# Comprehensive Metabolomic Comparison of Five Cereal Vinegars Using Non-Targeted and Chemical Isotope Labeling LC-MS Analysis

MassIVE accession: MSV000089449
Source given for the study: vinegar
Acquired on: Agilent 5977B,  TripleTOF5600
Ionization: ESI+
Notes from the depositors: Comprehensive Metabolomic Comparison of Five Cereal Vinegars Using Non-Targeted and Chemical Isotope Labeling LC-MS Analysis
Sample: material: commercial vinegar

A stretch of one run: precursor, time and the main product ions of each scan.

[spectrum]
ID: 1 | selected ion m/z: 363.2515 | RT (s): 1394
- 261.0388 28
- 363.2489 100

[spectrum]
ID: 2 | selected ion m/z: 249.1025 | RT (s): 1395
- 81.0357 5
- 112.9929 12
- 205.0759 100
- 206.0848 69
- 206.1055 13
- 234.0706 13
- 234.0861 56
- 249.1025 71

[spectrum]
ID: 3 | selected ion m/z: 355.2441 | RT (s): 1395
- 73.0480 39
- 81.0713 23
- 161.1333 65
- 165.0699 37
- 254.8704 10
- 266.9963 100
- 267.0072 21
- 337.1910 12
- 337.2117 12
- 337.2402 12

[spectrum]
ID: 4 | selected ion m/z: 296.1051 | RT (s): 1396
- 153.0716 20
- 165.0699 31
- 181.0587 22
- 192.0609 20
- 210.0701 18
- 221.0561 41
- 235.0780 33
- 253.0841 27
- 281.0830 20
- 296.1042 100

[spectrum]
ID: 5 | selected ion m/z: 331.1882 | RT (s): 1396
- 79.0578 22
- 80.9754 45
- 81.0738 30
- 98.9833 100
- 100.9902 8
- 141.0762 30
- 195.0486 23
- 277.2191 14
- 296.2337 43
- 313.0261 15

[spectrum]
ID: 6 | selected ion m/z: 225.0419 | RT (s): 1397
- 93.0673 5
- 101.9512 8
- 133.9971 6
- 162.9539 6
- 164.9626 23
- 167.0736 10
- 191.0065 10
- 193.0005 84
- 209.0263 100

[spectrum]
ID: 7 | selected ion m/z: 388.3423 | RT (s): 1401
- 73.0470 25
- 129.0508 25
- 248.9912 10
- 250.9655 34
- 265.0167 15
- 266.9986 100
- 281.0389 12
- 281.0533 18
- 307.2668 32
- 355.0672 77

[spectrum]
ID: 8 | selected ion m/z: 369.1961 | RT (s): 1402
- 211.0621 38
- 215.0451 6
- 223.0948 26
- 237.0810 10
- 251.0834 9
- 251.1001 21
- 333.1765 14
- 351.1709 13
- 351.1907 24
- 369.1920 100

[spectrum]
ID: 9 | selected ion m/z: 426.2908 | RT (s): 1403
- 181.0340 6
- 197.0285 3
- 227.0458 17
- 228.0268 10
- 385.1582 4
- 426.2935 100

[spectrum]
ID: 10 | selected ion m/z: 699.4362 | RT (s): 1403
- 207.0364 2
- 211.0687 5
- 251.1103 2
- 351.1737 3
- 351.1913 6
- 369.1902 59
- 699.4344 100

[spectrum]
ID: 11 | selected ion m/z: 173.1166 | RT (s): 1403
- 55.0550 6
- 55.9391 23
- 62.9832 9
- 72.9365 12
- 76.0226 8
- 84.9581 3
- 90.9035 100
- 103.0346 11
- 131.9266 14

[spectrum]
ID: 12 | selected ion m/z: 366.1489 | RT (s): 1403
- 91.0566 21
- 181.0360 60
- 209.0140 32
- 209.0303 64
- 227.0374 100
- 309.0823 39
- 348.2616 41

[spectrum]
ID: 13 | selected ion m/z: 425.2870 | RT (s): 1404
- 227.0359 100
- 228.0454 6

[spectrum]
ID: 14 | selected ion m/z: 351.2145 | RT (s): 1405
- 137.0587 91
- 165.1221 100
- 172.8562 34

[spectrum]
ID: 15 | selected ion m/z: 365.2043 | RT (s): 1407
- 203.1561 15
- 266.1351 100
- 365.2096 78

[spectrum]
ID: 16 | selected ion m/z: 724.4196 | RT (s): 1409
- 84.0839 4
- 211.1415 7
- 312.1339 16
- 312.1541 51
- 314.2054 35
- 411.2207 100

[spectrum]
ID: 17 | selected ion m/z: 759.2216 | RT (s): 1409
- 207.0385 7
- 281.0479 21
- 282.0501 23
- 341.0111 3
- 342.0217 6
- 356.0824 6
- 430.0835 32
- 504.0852 10
- 504.1141 16
- 759.2214 100

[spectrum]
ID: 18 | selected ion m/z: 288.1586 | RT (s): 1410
- 91.0586 16
- 128.0616 27
- 145.0982 7
- 157.0764 11
- 161.8732 7
- 171.0787 8
- 172.1001 13
- 188.1087 10
- 214.1649 25
- 242.1526 100

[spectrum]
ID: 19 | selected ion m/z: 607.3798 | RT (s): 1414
- 181.1460 50
- 185.1241 27
- 225.1962 22
- 268.1641 32
- 282.1808 100
- 336.1845 36
- 381.2159 19
- 423.2733 51
- 494.2864 22
- 579.4016 36

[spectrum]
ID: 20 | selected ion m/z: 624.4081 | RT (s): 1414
- 282.1728 17
- 282.1862 25
- 423.2762 18
- 491.3278 20
- 562.3604 26
- 579.3622 40
- 589.3632 48
- 607.3624 24
- 607.3980 100
- 607.4253 19

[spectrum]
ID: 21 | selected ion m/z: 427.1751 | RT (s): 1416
- 134.9874 27
- 195.0073 32
- 241.0458 18
- 268.1529 38
- 329.1170 21
- 337.2247 11
- 349.1222 43
- 349.1302 51
- 349.1414 100
- 367.1593 33

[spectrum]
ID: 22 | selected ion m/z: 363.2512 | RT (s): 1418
- 81.0687 28
- 217.0449 91
- 261.0405 100
- 317.2087 55
- 345.2697 86

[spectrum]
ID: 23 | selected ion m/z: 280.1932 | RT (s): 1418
- 65.0378 6
- 77.0386 5
- 94.0373 7
- 122.0358 11
- 149.0226 100
- 150.0279 100
- 201.0501 15
- 202.0477 18
- 202.0576 13
- 208.1211 8

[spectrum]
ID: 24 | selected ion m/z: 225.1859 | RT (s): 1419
- 67.0554 11
- 77.0426 19
- 105.0408 6
- 162.9554 10
- 164.9861 14
- 166.9861 7
- 178.9863 7
- 190.9803 10
- 192.9986 86
- 209.0316 100

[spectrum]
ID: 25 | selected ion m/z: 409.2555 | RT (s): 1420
- 217.0583 2
- 349.2922 18
- 391.2103 2
- 409.2596 100

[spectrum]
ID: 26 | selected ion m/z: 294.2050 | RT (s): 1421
- 72.9392 9
- 91.0530 12
- 92.0573 17
- 143.8589 9
- 149.0188 12
- 161.0912 12
- 172.8627 23
- 248.0493 4
- 294.2080 100

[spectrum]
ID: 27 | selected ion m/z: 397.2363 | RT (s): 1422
- 67.0575 22
- 79.0553 8
- 97.1034 18
- 155.1351 11
- 333.1732 100

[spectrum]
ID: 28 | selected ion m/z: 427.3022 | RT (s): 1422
- 179.0496 4
- 201.0374 2
- 241.0480 9
- 349.1309 18
- 349.1486 16
- 353.1781 13
- 355.2490 16
- 367.1578 11
- 427.2990 100

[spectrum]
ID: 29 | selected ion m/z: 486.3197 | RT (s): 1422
- 70.0672 6
- 230.1174 11
- 468.2961 100
- 468.3252 81

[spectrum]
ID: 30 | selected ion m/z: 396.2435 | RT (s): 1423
- 149.9688 2
- 210.1009 4
- 221.9606 2
- 221.9711 5
- 278.0352 8
- 318.2180 8
- 322.0050 5
- 336.2040 22
- 336.2179 20
- 396.2484 100

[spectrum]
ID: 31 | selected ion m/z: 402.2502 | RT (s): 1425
- 237.1104 10
- 247.1700 19
- 265.1803 51
- 275.1676 14
- 293.1366 15
- 366.0460 12
- 366.2526 16
- 367.2145 100
- 384.2522 13
- 385.2121 17

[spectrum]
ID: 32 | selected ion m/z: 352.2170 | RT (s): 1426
- 82.9911 5
- 121.0323 3
- 149.0223 3
- 173.0827 2
- 173.1384 2
- 212.0878 10
- 252.1044 2
- 282.1542 31
- 282.1769 5
- 352.2209 100

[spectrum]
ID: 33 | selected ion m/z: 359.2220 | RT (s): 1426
- 109.0613 25
- 121.1030 13
- 128.0680 13
- 200.0552 34
- 200.0683 67
- 228.1942 72
- 240.2292 74
- 256.1370 76
- 341.2080 44
- 342.0909 100

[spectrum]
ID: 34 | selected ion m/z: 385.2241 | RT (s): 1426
- 115.0536 19
- 151.1159 29
- 167.1194 23
- 191.1082 51
- 223.0931 36
- 242.1140 46
- 265.1719 49
- 293.2126 32
- 302.9415 31
- 367.2057 100

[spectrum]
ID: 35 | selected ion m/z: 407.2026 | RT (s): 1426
- 149.0240 8
- 322.1228 15
- 407.2050 100

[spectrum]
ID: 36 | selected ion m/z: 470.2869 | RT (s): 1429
- 259.1964 3
- 264.0837 10
- 280.2661 100
- 298.2710 27

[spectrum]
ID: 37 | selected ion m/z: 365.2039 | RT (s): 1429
- 153.0558 5
- 236.1151 8
- 252.1057 4
- 252.1204 30
- 365.2087 100

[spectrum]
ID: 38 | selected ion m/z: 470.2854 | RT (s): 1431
- 170.9920 8
- 280.2626 100
- 298.2582 8
- 298.2702 33
- 381.1877 3

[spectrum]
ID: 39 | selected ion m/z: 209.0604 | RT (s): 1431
- 70.0696 5
- 103.0501 6
- 132.9013 87
- 149.9057 30
- 150.0460 81
- 151.0631 59
- 152.0630 100
- 153.0679 41
- 192.9984 17
- 209.0627 57

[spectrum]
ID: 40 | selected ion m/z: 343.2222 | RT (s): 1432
- 55.0576 7
- 57.0729 26
- 67.0567 5
- 72.0835 54
- 81.0364 8
- 86.0967 97
- 101.0222 13
- 127.0766 4
- 132.1003 100
- 184.1346 85

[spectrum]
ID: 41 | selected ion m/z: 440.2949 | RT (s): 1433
- 70.0637 6
- 86.0962 6
- 146.0714 4
- 192.1398 2
- 205.1030 4
- 293.1924 4
- 303.2120 6
- 344.2587 18
- 345.2697 30
- 440.2885 100

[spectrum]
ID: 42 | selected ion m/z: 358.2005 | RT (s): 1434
- 55.0579 9
- 62.0613 15
- 62.0647 14
- 95.0831 15
- 165.0660 10
- 229.0415 16
- 247.0484 16
- 322.2726 100
- 340.2831 9
- 341.0947 54

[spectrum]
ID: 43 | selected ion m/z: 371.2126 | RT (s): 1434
- 73.0488 25
- 129.0552 4
- 178.9662 4
- 222.9343 6
- 248.9877 15
- 250.9671 40
- 265.0161 11
- 266.9970 100
- 281.0489 19
- 355.0702 39

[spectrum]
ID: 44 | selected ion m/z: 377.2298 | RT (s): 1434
- 91.0527 11
- 120.0795 3
- 197.0812 2
- 245.1031 5
- 359.2184 15
- 359.2424 6
- 377.2313 100

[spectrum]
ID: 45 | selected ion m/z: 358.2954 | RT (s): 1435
- 55.0588 22
- 62.0631 33
- 81.0351 11
- 137.1331 5
- 152.0525 10
- 152.0615 22
- 241.0895 25
- 322.2682 58
- 340.2843 7
- 341.0911 100

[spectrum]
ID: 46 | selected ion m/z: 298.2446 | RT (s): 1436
- 175.9753 8
- 180.0007 21
- 191.0101 6
- 192.0087 26
- 248.9837 15
- 249.9936 100
- 265.0236 10
- 266.0193 68
- 282.0492 62
- 282.0626 18

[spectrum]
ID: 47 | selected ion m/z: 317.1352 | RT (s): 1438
- 69.0713 30
- 140.9203 14
- 186.9221 65
- 197.0276 17
- 230.8973 54
- 284.0373 20
- 284.0992 100

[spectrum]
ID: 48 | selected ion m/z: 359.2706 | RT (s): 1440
- 111.0828 40
- 117.0742 37
- 129.0649 26
- 145.0648 51
- 175.0698 22
- 200.0797 27
- 201.0978 75
- 342.2366 31
- 342.2535 31
- 359.2654 100

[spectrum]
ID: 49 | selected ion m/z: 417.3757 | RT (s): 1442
- 239.0935 20
- 267.0919 19
- 268.0834 11
- 276.0326 11
- 294.1206 11
- 353.2059 27
- 371.2073 100
- 385.0717 33
- 385.0793 22
- 399.0868 19

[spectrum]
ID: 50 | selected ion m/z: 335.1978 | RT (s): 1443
- 80.0503 23
- 132.0828 38
- 134.0584 23
- 148.1109 28
- 149.0218 53
- 155.0691 33
- 164.0592 25
- 176.1057 79
- 204.1014 47
- 289.1863 100

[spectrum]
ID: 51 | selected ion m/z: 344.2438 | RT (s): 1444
- 93.0738 13
- 105.0678 29
- 152.0645 23
- 174.9899 12
- 255.1777 15
- 273.1723 15
- 291.1837 48
- 291.2087 79
- 327.0715 21
- 327.0903 100

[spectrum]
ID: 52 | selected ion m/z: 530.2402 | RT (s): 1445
- 60.0467 6
- 85.0263 10
- 86.0983 14
- 162.0825 32
- 242.1489 6
- 242.1609 18
- 270.1357 19
- 300.2740 13
- 300.2970 100
- 449.1993 8

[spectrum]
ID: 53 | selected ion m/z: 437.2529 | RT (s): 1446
- 93.0693 51
- 149.0179 21
- 269.1092 29
- 359.2196 100

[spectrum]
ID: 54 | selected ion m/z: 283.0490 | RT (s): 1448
- 72.9384 32
- 156.8684 30
- 172.8611 100
- 200.8652 68
- 207.0244 41
- 207.0385 31
- 213.8878 39
- 241.8846 32
- 267.0189 38
- 283.0465 41

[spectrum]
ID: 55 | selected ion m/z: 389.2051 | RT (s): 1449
- 73.0480 20
- 230.1164 22
- 249.9907 10
- 250.9654 10
- 251.9694 24
- 266.9995 34
- 267.9982 57
- 282.0521 9
- 356.0698 100
- 372.0977 11

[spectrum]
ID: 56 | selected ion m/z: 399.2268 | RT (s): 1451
- 175.0155 6
- 256.1520 20
- 256.1721 100
- 284.1604 23
- 353.2007 12
- 399.2314 11

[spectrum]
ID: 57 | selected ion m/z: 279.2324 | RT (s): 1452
- 65.0402 3
- 93.0341 3
- 121.0285 10
- 149.0233 100
- 201.0480 18

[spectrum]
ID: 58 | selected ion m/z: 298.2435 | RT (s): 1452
- 67.0542 6
- 73.0451 16
- 84.9626 3
- 192.0007 5
- 207.0325 15
- 249.9821 46
- 249.9981 16
- 266.0247 83
- 282.0494 100

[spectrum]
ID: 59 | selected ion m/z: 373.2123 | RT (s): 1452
- 73.0484 27
- 74.0517 15
- 178.9638 15
- 250.9811 22
- 252.9618 68
- 256.1705 47
- 268.0044 20
- 268.9965 100
- 283.0448 38
- 357.0691 67

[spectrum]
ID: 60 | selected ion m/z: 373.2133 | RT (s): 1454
- 73.0494 36
- 250.9767 22
- 252.9664 32
- 256.1723 16
- 267.0093 54
- 267.9951 29
- 268.9950 100
- 283.0452 16
- 357.0711 59
- 373.2111 22

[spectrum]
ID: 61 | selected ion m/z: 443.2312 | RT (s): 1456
- 195.1047 4
- 291.1703 20
- 317.1695 5
- 335.1750 5
- 335.1958 16
- 397.2182 100
- 397.2360 41
- 443.2256 12

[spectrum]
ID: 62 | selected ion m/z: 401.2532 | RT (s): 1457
- 55.0577 7
- 95.0822 9
- 141.1308 12
- 171.0961 9
- 277.0721 8
- 277.2077 27
- 277.2238 39
- 295.2226 100
- 301.2094 32
- 337.2515 9

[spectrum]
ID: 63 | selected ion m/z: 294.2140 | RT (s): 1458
- 71.9509 8
- 72.9398 24
- 84.9606 78
- 91.0571 51
- 92.0544 18
- 94.0652 18
- 101.0555 28
- 161.0965 48
- 172.8645 25
- 294.2139 100

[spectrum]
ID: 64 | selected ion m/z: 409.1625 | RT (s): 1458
- 149.0222 4
- 391.2032 6
- 409.1613 100

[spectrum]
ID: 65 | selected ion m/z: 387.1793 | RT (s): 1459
- 67.0555 5
- 95.0892 6
- 105.0722 100
- 151.0752 4
- 258.1454 5
- 341.2131 24
- 369.2158 25
- 387.1803 20

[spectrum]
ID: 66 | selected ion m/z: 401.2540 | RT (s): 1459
- 135.1112 9
- 141.1349 26
- 151.0414 10
- 156.8882 8
- 169.1163 18
- 184.8824 9
- 277.2183 89
- 295.1969 8
- 295.2288 100
- 301.2076 13

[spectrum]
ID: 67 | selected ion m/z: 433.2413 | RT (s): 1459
- 105.0705 13
- 106.0744 13
- 240.2332 46
- 290.1275 5
- 290.1490 100
- 290.1627 42

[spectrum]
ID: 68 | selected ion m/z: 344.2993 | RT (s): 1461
- 152.0613 16
- 153.0616 7
- 175.0031 7
- 215.0210 9
- 233.0423 16
- 240.2370 19
- 241.2335 100
- 291.1764 7
- 327.0617 21
- 327.0800 47

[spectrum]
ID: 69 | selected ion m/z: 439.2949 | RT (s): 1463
- 107.0872 3
- 136.0724 3
- 344.2542 23
- 439.2978 100

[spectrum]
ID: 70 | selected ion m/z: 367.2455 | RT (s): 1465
- 91.0545 76
- 156.8898 100
- 279.8498 67
- 307.8712 23

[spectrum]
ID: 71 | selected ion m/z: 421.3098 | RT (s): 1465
- 84.0823 31
- 130.0913 29
- 135.0848 29
- 149.0205 41
- 151.0759 51
- 175.1085 33
- 292.2354 100
- 339.2085 31
- 345.1160 31
- 346.2737 47

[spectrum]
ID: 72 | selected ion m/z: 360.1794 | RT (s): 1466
- 174.0507 55
- 272.8924 7
- 288.1075 29
- 288.1223 100

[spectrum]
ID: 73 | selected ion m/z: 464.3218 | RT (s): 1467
- 149.0214 5
- 279.2329 100

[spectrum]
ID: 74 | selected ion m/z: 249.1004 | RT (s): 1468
- 127.0502 26
- 205.0664 7
- 205.0821 48
- 206.0820 100
- 219.0914 9
- 220.0973 9
- 249.0974 19

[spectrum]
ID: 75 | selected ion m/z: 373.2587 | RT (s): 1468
- 73.0481 21
- 109.0642 11
- 224.9455 13
- 250.9691 11
- 252.9672 45
- 267.0012 26
- 268.9967 100
- 319.2201 16
- 357.0551 18
- 357.0724 16

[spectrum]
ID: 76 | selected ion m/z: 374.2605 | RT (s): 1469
- 73.0476 25
- 251.9720 19
- 252.9689 24
- 253.9689 24
- 268.0144 40
- 268.9895 37
- 269.9951 100
- 303.2315 26
- 321.2069 18
- 358.0718 48

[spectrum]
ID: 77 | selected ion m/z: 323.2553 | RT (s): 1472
- 84.9652 5
- 93.0721 5
- 170.9891 7
- 236.1170 11
- 293.0856 15
- 323.2568 100

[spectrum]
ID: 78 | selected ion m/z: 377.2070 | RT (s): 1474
- 72.0818 12
- 120.0803 100
- 149.0214 10
- 166.0837 36
- 331.1283 5
- 377.2014 59

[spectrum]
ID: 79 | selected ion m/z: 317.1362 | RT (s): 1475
- 55.9392 4
- 72.9370 5
- 77.0404 15
- 156.8880 14
- 156.9012 7
- 230.8885 25
- 317.1403 100

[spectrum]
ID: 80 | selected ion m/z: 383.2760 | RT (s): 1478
- 71.0511 2
- 123.0778 3
- 140.9173 3
- 201.0864 4
- 267.0642 3
- 319.2241 5
- 321.1633 3
- 321.1753 4
- 342.2514 2
- 383.2768 100

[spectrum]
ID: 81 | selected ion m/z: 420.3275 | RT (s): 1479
- 135.1111 5
- 136.1186 5
- 149.0249 55
- 150.0258 26
- 155.1122 5
- 279.2330 100

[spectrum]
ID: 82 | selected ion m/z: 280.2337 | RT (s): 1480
- 65.0471 4
- 66.0418 4
- 93.0357 4
- 94.0416 3
- 121.0260 10
- 149.0217 75
- 150.0260 100
- 174.0587 4
- 201.0448 5
- 202.0549 14

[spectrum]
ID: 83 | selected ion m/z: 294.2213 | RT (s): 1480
- 57.0742 10
- 65.0425 14
- 92.0598 7
- 150.0309 4
- 162.8315 9
- 171.1220 13
- 171.1377 100

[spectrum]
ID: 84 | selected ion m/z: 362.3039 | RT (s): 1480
- 67.0533 4
- 106.0651 7
- 176.1416 15
- 238.1164 6
- 274.1986 9
- 274.2158 25
- 274.2465 6
- 281.2169 18
- 292.2352 12
- 362.3011 100

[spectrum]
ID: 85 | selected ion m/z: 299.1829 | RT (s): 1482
- 72.0808 8
- 81.0725 8
- 84.9593 21
- 205.0108 7
- 209.0242 27
- 250.9890 87
- 267.0090 23
- 283.0458 62
- 283.0618 23
- 299.1800 100

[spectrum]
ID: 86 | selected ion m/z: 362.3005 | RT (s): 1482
- 57.0690 15
- 81.0693 6
- 155.1052 8
- 163.1342 33
- 176.1373 26
- 274.2285 43
- 292.2432 100

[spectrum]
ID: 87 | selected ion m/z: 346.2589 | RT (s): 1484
- 98.9840 24
- 142.0778 5
- 163.1080 8
- 170.8645 6
- 195.1411 15
- 229.1932 10
- 275.1959 15
- 293.1821 12
- 293.2081 100
- 311.2127 58

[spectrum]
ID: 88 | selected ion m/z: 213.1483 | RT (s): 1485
- 55.0556 71
- 84.9602 62
- 95.0836 54
- 140.0448 56
- 149.1064 97
- 167.0565 77
- 169.0689 52
- 195.0904 94
- 196.0902 100
- 211.0921 92

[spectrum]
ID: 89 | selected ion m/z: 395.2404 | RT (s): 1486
- 235.1306 29
- 235.1550 12
- 236.9938 12
- 279.2281 13
- 335.2238 100
- 335.2549 7

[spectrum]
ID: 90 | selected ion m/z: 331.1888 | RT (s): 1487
- 80.9727 9
- 98.9865 100
- 217.1819 56
- 295.2203 66

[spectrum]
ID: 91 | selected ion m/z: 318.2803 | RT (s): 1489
- 69.0702 8
- 81.0376 3
- 106.0812 6
- 146.0998 11
- 150.0846 11
- 256.2703 34
- 282.2569 87
- 318.2797 100

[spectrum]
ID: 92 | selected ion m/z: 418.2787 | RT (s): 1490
- 99.0770 40
- 225.1605 18
- 277.2310 7
- 295.2226 100
- 295.2449 7
- 313.2426 67
- 319.2265 22
- 337.2260 15
- 337.2454 7

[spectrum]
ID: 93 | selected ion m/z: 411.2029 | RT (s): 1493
- 139.0062 15
- 181.0570 21
- 237.0783 19
- 251.0972 84
- 269.1083 20
- 333.1592 34
- 333.1827 48
- 351.1735 18
- 351.1875 100
- 369.1835 24

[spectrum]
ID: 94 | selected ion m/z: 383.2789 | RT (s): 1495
- 59.0607 1
- 72.0850 8
- 179.1045 4
- 218.9120 5
- 253.9983 11
- 337.1097 12
- 365.3175 30
- 383.2749 100

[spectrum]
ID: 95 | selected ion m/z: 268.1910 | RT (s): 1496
- 55.9372 4
- 72.9397 22
- 135.1154 14
- 166.1234 64
- 188.9082 8
- 200.1033 41
- 222.1784 100
- 222.1906 78

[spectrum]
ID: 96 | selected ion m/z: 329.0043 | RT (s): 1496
- 79.0548 5
- 80.9762 9
- 98.9835 100
- 119.0810 3
- 141.1215 5
- 174.9824 10
- 174.9929 7
- 176.9917 4
- 275.1947 5
- 293.2115 15

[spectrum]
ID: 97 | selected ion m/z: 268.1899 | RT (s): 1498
- 157.8903 8
- 164.8430 4
- 166.1204 63
- 200.0992 33
- 222.1866 100
- 223.9308 10

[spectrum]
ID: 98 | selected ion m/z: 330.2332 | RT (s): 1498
- 80.9760 4
- 81.0630 6
- 91.0580 9
- 98.9854 100
- 99.9908 5
- 118.9231 8
- 172.8591 15
- 174.9977 15

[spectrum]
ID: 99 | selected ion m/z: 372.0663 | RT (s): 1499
- 73.0479 27
- 98.9840 30
- 174.9907 18
- 250.9709 41
- 251.9699 44
- 266.9996 36
- 267.9975 100
- 281.0525 12
- 282.0493 30
- 356.0687 41

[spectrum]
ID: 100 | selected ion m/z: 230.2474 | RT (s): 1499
- 57.0733 14
- 71.0874 4
- 81.0331 5
- 98.0625 19
- 212.2311 32
- 230.2504 100

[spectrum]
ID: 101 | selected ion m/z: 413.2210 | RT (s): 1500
- 137.0348 5
- 158.9542 7
- 174.8573 13
- 305.1795 11
- 317.1675 14
- 317.1890 9
- 335.1943 100
- 353.1841 50
- 353.2029 20
- 395.2086 15

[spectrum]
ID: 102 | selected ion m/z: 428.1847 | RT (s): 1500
- 87.9590 18
- 155.0164 19
- 156.9553 34
- 157.9661 34
- 170.9698 56
- 196.0522 30
- 212.0486 23
- 213.0479 26
- 213.0604 34
- 256.0765 100

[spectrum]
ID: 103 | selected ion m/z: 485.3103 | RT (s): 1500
- 95.0889 21
- 109.0689 42
- 121.0944 16
- 135.1161 13
- 149.1266 27
- 209.1906 100
- 243.1537 23
- 305.2429 51
- 305.2554 19
- 353.1988 14

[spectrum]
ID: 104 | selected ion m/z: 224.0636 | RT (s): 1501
- 75.0279 13
- 96.9371 9
- 134.0115 10
- 141.9336 12
- 163.9741 12
- 176.9728 16
- 192.0008 84
- 207.0331 21
- 208.0343 100
- 210.0166 11

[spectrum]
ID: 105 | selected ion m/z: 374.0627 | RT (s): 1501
- 80.9705 18
- 98.9854 100
- 174.9891 54
- 210.0038 11
- 250.9904 46
- 251.9902 12
- 252.9690 17
- 253.9741 35
- 268.9985 17
- 358.0613 20

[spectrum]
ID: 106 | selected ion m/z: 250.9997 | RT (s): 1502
- 59.0528 11
- 62.9677 3
- 80.9760 36
- 84.9594 5
- 98.9846 100

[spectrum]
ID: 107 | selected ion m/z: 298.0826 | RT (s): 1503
- 67.0571 5
- 191.9994 16
- 249.9812 18
- 249.9929 9
- 249.9995 18
- 266.0283 45
- 282.0515 100

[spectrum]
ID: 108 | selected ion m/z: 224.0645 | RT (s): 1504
- 119.9991 10
- 133.0081 10
- 137.9656 9
- 161.9554 8
- 165.9872 8
- 190.0267 20
- 190.9963 16
- 192.0015 90
- 207.0267 8
- 208.0327 100

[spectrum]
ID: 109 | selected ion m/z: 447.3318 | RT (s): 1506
- 72.0837 76
- 207.0273 6
- 302.1802 10
- 306.0601 14
- 358.2398 15
- 376.2449 17
- 376.2673 100

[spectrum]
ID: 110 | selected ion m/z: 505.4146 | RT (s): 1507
- 130.0647 66
- 130.0881 20
- 130.1591 100
- 275.1819 10
- 302.1723 67
- 376.2345 17
- 376.2559 43
- 376.2717 92
- 450.1897 19
- 487.2551 26

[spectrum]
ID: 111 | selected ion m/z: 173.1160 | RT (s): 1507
- 55.9394 11
- 56.9440 7
- 62.9825 8
- 62.9893 5
- 71.0593 10
- 72.9384 8
- 76.0203 8
- 90.9027 100
- 90.9791 6
- 131.9289 33

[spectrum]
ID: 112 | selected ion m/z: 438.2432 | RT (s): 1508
- 376.2451 15
- 376.2643 3
- 377.2644 100
- 404.1800 13
- 420.2021 13
- 420.2296 13
- 438.2399 15

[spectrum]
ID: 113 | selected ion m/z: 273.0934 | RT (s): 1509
- 55.9397 100
- 84.9613 62

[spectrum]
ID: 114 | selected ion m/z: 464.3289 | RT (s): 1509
- 72.0832 5
- 88.1100 12
- 376.2526 100
- 377.2371 12
- 377.2720 64

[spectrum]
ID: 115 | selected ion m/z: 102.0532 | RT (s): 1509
- 58.0652 100
- 60.9867 68
- 74.0963 12

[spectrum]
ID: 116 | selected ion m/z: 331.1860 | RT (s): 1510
- 80.9735 14
- 98.9841 100
- 100.9904 8
- 174.9898 6
- 176.9836 6

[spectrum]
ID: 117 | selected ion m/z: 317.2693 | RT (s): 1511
- 79.0552 27
- 97.0995 20
- 97.1075 20
- 115.0513 77
- 202.8926 44
- 213.0887 45
- 245.2257 100
- 252.9240 66
- 254.1021 66
- 271.0865 68

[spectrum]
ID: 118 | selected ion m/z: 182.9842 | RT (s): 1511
- 55.9361 39
- 56.9460 100
- 67.9380 30
- 77.0386 55
- 80.9727 42
- 97.9670 77
- 98.9829 62
- 115.0530 59
- 141.0595 50
- 167.0583 27
